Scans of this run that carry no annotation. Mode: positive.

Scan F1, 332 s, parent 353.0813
97.106 11
105.038 25
123.086 11
135.117 12
168.952 12
289.220 12
291.201 15
301.190 12
316.129 14
319.233 18
331.198 14
337.236 16
351.205 16
353.080 100

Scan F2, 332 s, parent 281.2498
92.062 50
95.088 100
119.087 61
137.099 51
155.142 46
161.139 68
165.139 43
167.153 48
193.164 58
203.182 45
204.185 61
208.184 47
246.233 42
281.246 73

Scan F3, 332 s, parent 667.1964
312.155 3
321.203 4
337.106 18
338.106 5
351.122 4
351.186 8
351.214 4
353.080 100
354.085 22
355.083 12
373.226 6
384.193 4
620.344 4
665.369 5

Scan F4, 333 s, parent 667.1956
149.063 5
153.095 3
306.143 3
337.107 13
338.104 6
349.150 3
351.221 4
353.081 100
354.083 15
355.083 7
355.221 4
357.689 3
512.237 3
665.359 4

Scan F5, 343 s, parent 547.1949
149.066 15
149.096 23
233.078 46
247.151 17
268.200 13
305.184 14
330.186 14
337.105 100
338.108 24
507.188 13
529.338 18
544.325 15
545.353 24
545.360 20

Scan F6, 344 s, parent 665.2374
267.059 2
271.162 2
337.107 50
338.110 12
351.123 100
352.126 15
353.077 4
353.130 3
353.190 2
354.086 3
355.154 5
367.138 3
373.231 2
663.249 10

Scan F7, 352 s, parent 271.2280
95.100 22
97.106 24
98.109 21
109.102 31
119.087 21
125.099 31
149.058 22
151.146 23
161.132 22
224.211 39
225.219 23
235.211 35
240.239 21
271.226 100

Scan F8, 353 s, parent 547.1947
133.086 9
177.112 15
233.079 17
337.107 100
337.156 13
338.117 13
423.284 8
526.323 8
526.334 7
527.345 7
529.331 7
545.266 7
545.305 7
545.353 10

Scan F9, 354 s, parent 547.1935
89.058 40
162.108 24
177.114 27
227.129 36
233.081 36
261.137 25
307.156 27
328.187 23
337.104 100
449.302 25
511.339 25
529.314 29
545.309 29
545.342 23

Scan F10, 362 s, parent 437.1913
133.084 33
223.137 36
241.151 25
243.165 40
259.152 18
270.183 15
287.188 16
331.219 20
341.266 95
357.241 79
375.243 58
421.225 39
422.225 16
437.191 100

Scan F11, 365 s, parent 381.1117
107.075 8
151.102 9
163.092 8
165.101 9
193.100 8
205.197 9
250.091 8
271.164 8
277.218 8
279.197 8
329.251 8
341.232 8
359.240 7
381.114 100

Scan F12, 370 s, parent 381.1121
89.070 14
121.103 23
194.095 17
195.133 14
202.128 18
203.107 13
249.202 13
321.139 14
341.207 14
362.305 19
363.310 22
364.313 27
365.320 19
381.114 100

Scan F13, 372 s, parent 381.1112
85.102 21
89.063 19
106.075 19
161.029 18
177.107 18
195.121 20
197.025 19
217.158 19
231.141 22
283.146 22
319.183 26
363.312 36
364.319 18
381.110 100

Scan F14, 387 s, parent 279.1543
81.048 24
95.060 46
97.038 24
97.072 25
121.066 25
135.080 24
137.092 20
151.110 20
153.085 83
219.151 30
233.066 31
233.164 32
261.152 34
279.157 100

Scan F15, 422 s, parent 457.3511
133.087 7
207.175 8
233.090 5
299.168 6
340.208 6
351.195 8
368.338 6
421.311 6
429.334 6
449.306 8
455.178 6
455.320 9
455.357 7
457.352 100

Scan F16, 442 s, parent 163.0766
98.109 22
105.033 40
122.100 2
144.104 14
145.019 16
163.080 100

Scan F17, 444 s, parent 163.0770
104.060 24
105.034 44
106.038 41
106.889 9
125.985 25
144.971 38
163.079 100

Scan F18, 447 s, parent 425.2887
87.046 6
133.089 6
149.059 6
153.002 6
175.136 6
180.994 7
195.121 8
199.000 6
235.205 6
256.166 6
367.189 6
367.241 6
423.309 8
425.288 100

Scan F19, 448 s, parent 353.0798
89.060 79
93.070 79
99.120 69
103.057 69
111.067 100
131.092 67
141.118 69
217.199 74
223.116 70
242.282 64
277.161 87
320.118 65
337.326 70
353.082 89

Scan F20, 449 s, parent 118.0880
116.965 11
117.105 12
118.089 100
118.127 16

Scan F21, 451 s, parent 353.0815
99.062 39
100.066 35
107.073 42
122.109 39
131.103 41
230.148 45
232.142 45
245.149 37
317.332 49
331.304 70
335.286 37
351.118 39
351.219 100
351.274 47

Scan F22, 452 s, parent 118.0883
79.236 6
83.017 19
110.272 23
118.087 100

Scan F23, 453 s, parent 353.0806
103.077 25
109.100 22
147.083 34
149.091 21
151.097 50
205.123 24
211.191 27
218.096 21
233.085 21
313.292 34
331.308 100
332.226 22
351.173 26
351.216 48

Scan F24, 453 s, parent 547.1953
80.954 10
107.060 10
149.023 10
171.116 12
175.117 9
233.081 26
246.146 9
317.165 10
337.107 100
338.107 47
339.112 12
407.063 9
411.938 9
545.401 13

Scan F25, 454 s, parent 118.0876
99.960 17
118.087 100

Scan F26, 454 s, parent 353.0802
95.088 36
99.063 61
101.042 54
111.066 47
113.081 42
121.072 43
147.080 35
147.102 36
159.107 50
282.153 43
331.305 100
332.304 42
349.320 43
351.212 48

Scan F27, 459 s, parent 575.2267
133.088 21
144.077 22
183.057 21
185.126 20
231.216 24
239.237 21
261.110 43
305.166 22
337.107 71
365.138 100
384.243 22
461.347 23
526.327 22
573.361 22

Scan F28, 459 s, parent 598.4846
89.062 100
108.089 55
117.092 94
133.084 64
205.157 53
210.115 66
214.133 51
256.166 54
272.176 51
287.268 54
309.169 55
396.354 57
581.455 65
598.488 53

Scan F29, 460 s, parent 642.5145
115.078 12
133.088 31
134.092 15
177.111 22
178.113 14
210.121 16
243.152 14
293.202 13
416.255 17
569.310 13
625.489 18
637.286 13
640.463 28
642.515 100

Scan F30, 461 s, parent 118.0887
100.000 15
118.088 100

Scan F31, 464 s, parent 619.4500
108.087 50
117.093 100
137.105 45
146.115 33
159.118 30
170.116 36
175.134 82
204.153 72
228.221 35
233.181 40
337.102 34
470.379 30
617.453 32
619.443 50

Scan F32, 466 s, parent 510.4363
91.056 67
124.085 51
133.091 56
139.113 63
171.137 56
267.182 51
335.294 56
343.315 61
384.239 67
395.282 52
429.301 49
460.294 73
473.354 50
493.406 100

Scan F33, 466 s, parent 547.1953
87.047 16
133.086 14
214.029 14
233.079 29
234.084 13
251.063 16
273.164 13
327.140 16
337.104 100
338.107 41
339.109 26
397.293 13
507.322 15
531.512 13

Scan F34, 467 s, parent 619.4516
108.085 39
115.081 37
117.092 56
137.107 42
175.136 100
204.155 57
230.135 37
233.179 82
262.203 62
289.194 36
291.214 46
307.149 41
540.439 55
617.362 52

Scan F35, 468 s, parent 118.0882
92.894 7
102.054 24
118.087 100

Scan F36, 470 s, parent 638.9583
87.066 51
133.096 50
137.139 48
157.120 47
175.134 68
204.159 52
215.144 56
233.179 100
244.197 58
287.194 48
302.215 46
360.242 56
485.410 47
627.682 48

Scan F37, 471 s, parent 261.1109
109.104 12
113.993 15
135.096 11
147.119 13
160.085 9
190.128 9
195.955 11
198.148 10
227.133 6
258.213 10
258.929 5
261.112 100

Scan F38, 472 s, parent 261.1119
131.017 8
137.097 9
179.144 8
201.086 7
219.128 12
245.136 9
261.111 100

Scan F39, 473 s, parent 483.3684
87.947 23
113.135 22
123.121 21
162.057 24
171.100 33
188.105 24
199.132 30
225.120 34
342.235 22
411.176 28
451.791 23
465.367 21
481.362 29
483.366 100

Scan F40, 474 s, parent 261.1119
101.061 7
131.005 7
147.119 8
159.098 9
176.987 7
184.105 6
189.115 5
209.120 8
209.148 7
227.165 6
234.766 6
241.147 6
259.105 7
261.111 100

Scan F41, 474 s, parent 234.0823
127.846 37
174.917 24
216.780 25
231.915 14
234.081 100

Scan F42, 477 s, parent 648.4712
108.086 8
115.077 9
117.093 10
137.108 7
149.062 5
175.134 13
204.160 7
232.900 4
233.175 6
262.197 7
291.220 3
337.107 100
338.110 21
646.937 5

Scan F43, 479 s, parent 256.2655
111.086 41
133.084 38
139.113 49
163.073 56
163.112 45
190.008 51
195.180 40
213.236 40
219.216 37
228.901 41
237.004 37
237.225 40
239.150 39
256.268 100

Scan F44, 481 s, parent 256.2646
116.111 58
117.096 50
123.117 47
149.057 54
163.079 100
164.078 48
220.210 35
221.169 60
233.907 58
239.149 37
240.155 39
240.263 33
245.744 70
256.267 76

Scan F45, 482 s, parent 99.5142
96.982 93
98.009 100

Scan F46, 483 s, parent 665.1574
99.086 54
108.088 57
115.078 53
117.089 100
175.138 84
195.155 69
233.079 61
233.176 67
273.194 66
286.865 60
337.110 72
353.079 96
353.114 95
615.704 64

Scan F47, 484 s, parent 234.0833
137.134 31
152.099 57
164.091 53
182.088 48
211.099 70
215.979 53
218.149 53
231.065 44
234.084 100

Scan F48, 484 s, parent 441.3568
85.104 18
121.103 17
173.129 17
177.035 17
191.179 18
198.992 19
231.214 19
233.083 17
307.191 18
329.699 20
399.213 16
423.366 17
439.350 31
441.356 100

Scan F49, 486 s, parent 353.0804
107.073 71
121.109 71
131.090 70
147.089 78
153.164 70
183.066 82
205.160 67
302.160 67
308.269 80
313.293 69
331.303 90
331.365 66
351.114 67
351.218 100

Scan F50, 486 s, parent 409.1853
83.089 3
115.991 3
116.055 28
117.057 4
125.114 3
128.146 4
155.089 3
163.150 6
172.117 100
173.119 12
177.117 3
204.090 28
205.095 8
215.182 4

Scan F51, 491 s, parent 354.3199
119.038 75
122.067 69
139.151 72
225.112 77
255.238 83
258.862 75
300.084 95
311.285 71
313.291 100
325.306 81
337.344 71
338.308 81
352.326 80
354.322 71

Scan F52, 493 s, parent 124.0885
84.849 23
116.720 26
124.090 100

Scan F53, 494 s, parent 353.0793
97.102 38
100.068 41
117.070 51
131.090 44
162.911 44
183.214 42
247.217 44
251.167 34
331.303 96
332.304 40
333.212 40
349.318 34
351.214 100
353.082 85

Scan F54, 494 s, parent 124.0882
122.956 39
123.046 26
123.087 43
124.090 100
124.122 40

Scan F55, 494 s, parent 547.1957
117.092 13
133.085 15
134.116 15
150.144 14
157.131 16
193.053 14
195.146 16
233.081 29
234.079 14
336.300 13
337.106 100
338.108 22
416.214 13
506.221 13

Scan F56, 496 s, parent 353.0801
98.103 28
99.065 37
105.034 34
121.081 25
159.123 27
177.170 27
219.213 30
223.091 25
225.984 28
281.249 23
285.261 24
331.308 100
337.087 34
351.216 40

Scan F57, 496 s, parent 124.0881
94.239 15
124.087 100

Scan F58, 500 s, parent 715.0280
99.082 20
117.094 100
157.126 22
175.137 39
186.127 23
233.178 70
244.165 29
262.199 22
271.217 23
273.191 26
389.258 31
445.275 21
447.288 35
563.377 30

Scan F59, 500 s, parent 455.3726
135.081 10
138.142 12
149.060 15
150.063 13
156.114 10
179.091 14
179.184 14
189.096 13
335.161 10
337.103 11
415.230 10
423.796 10
453.395 10
455.375 100

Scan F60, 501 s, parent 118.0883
76.627 8
79.484 12
89.759 5
118.089 100

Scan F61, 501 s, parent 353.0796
77.006 66
95.089 64
113.081 66
127.151 67
131.122 75
147.081 79
151.144 66
223.136 74
285.030 66
331.299 72
332.301 93
349.715 93
351.215 100
353.079 97

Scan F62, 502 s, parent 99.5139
79.997 37
97.012 100
99.515 78

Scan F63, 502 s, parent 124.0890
77.109 14
83.062 18
83.079 21
96.080 12
101.948 2
124.090 100

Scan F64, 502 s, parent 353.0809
90.052 49
90.085 43
99.064 35
101.045 48
115.113 54
157.121 36
187.111 50
217.146 51
311.288 48
331.304 35
331.375 47
335.280 46
351.213 100
351.319 41

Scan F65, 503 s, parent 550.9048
81.029 67
115.118 100
133.085 56
144.081 40
155.104 42
173.156 38
243.177 76
255.162 38
298.749 45
337.109 94
338.104 77
355.785 41
417.753 39
542.897 51

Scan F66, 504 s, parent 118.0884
115.967 14
118.087 100

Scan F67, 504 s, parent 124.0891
106.071 27
124.090 100

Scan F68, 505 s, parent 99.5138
82.451 45
99.515 100

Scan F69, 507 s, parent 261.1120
95.085 15
104.924 7
175.876 1
184.103 10
188.959 3
203.123 8
219.967 6
224.144 6
227.162 7
244.126 8
259.111 6
261.112 100

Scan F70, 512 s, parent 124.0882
95.941 9
107.845 9
113.004 7
124.089 100

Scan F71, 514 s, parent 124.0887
83.907 7
114.057 8
124.089 100

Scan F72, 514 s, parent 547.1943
175.097 8
199.098 7
208.146 7
209.157 7
209.977 7
231.099 7
233.080 21
279.117 8
337.107 100
338.109 41
339.122 9
352.796 8
361.013 7
544.387 7

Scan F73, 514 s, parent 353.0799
97.051 30
105.036 29
115.076 34
163.120 31
182.010 27
211.099 26
233.990 26
241.070 32
256.256 31
312.352 33
332.299 28
336.315 34
351.216 100
353.082 28

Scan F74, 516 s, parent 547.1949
124.045 9
127.153 8
153.093 8
175.160 9
233.080 20
251.086 10
257.205 11
264.018 9
308.154 8
337.107 100
337.148 9
338.109 45
339.113 11
529.558 8

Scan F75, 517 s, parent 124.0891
119.937 10
124.089 100

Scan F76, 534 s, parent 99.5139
89.004 58
99.512 100

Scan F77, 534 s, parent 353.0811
99.066 36
101.061 67
140.031 55
151.090 51
173.080 44
192.234 37
257.186 37
309.152 38
331.926 53
333.210 42
334.299 51
348.835 46
351.217 100
351.245 45

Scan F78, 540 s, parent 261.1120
131.954 10
132.992 5
135.082 5
160.100 7
184.108 4
200.239 7
220.761 9
220.891 4
221.207 5
222.798 1
243.167 7
261.115 100

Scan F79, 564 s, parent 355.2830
105.973 21
118.090 21
183.025 22
195.110 21
217.055 22
230.081 17
255.232 23
267.114 17
295.189 20
309.323 18
339.222 18
339.328 22
349.187 20
355.282 100

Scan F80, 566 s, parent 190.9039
107.085 91
114.955 45
149.956 76
169.860 10
172.119 64
174.111 100
177.970 86

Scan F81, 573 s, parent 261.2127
80.979 7
139.129 11
177.227 6
183.173 7
185.860 7
190.868 11
191.979 10
193.207 6
205.162 8
226.214 6
227.016 6
243.217 6
244.257 6
261.213 100

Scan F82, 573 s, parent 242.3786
77.990 64
95.951 83
99.122 95
101.101 100
128.032 76
149.118 95
149.157 79
160.982 93
168.827 53
171.903 74
178.083 72
207.220 55
215.977 57
224.265 48

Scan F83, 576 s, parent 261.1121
79.904 7
108.075 10
109.102 5
116.051 7
184.105 5
191.889 6
209.157 10
215.182 5
227.163 6
230.268 6
244.089 5
253.162 8
257.960 6
261.114 100

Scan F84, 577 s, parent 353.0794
115.115 39
129.126 35
151.097 37
176.069 36
189.017 35
206.878 28
211.096 28
291.126 29
293.202 28
296.138 35
309.229 28
351.123 28
351.218 100
351.249 35

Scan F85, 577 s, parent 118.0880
117.104 18
118.088 100
118.111 20
118.126 19

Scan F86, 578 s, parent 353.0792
97.107 22
99.118 22
242.285 22
269.122 18
275.166 16
283.173 27
290.147 28
308.258 11
321.242 14
334.307 17
336.329 13
351.117 19
351.180 18
351.217 100

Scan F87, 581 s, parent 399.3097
85.080 8
117.059 9
211.004 7
234.185 7
242.291 8
311.940 7
319.971 7
327.205 7
336.759 10
337.107 17
340.289 9
357.154 7
358.144 7
399.309 100

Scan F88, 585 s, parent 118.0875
117.103 24
118.016 14
118.088 100

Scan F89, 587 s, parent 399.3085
87.059 7
184.983 8
190.902 6
198.224 7
232.040 6
233.079 8
262.109 7
267.158 8
331.166 6
337.107 8
338.112 10
383.228 6
397.289 18
399.308 100

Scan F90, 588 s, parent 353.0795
111.117 23
137.132 23
138.102 17
162.136 20
204.091 17
217.082 17
238.865 22
295.156 30
333.328 22
335.186 28
351.088 20
351.207 100
351.293 26
353.083 52

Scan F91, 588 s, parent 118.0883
100.078 13
114.951 3
118.087 100

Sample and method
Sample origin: Homo sapiens
Acquired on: maXis
Preparation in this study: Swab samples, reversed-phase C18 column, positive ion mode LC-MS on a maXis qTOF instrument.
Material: skin swab, hand
Method: C18 column, positive mode, maXis
Study: Surferbiome Morocco
Keywords: surferbiome, americangut
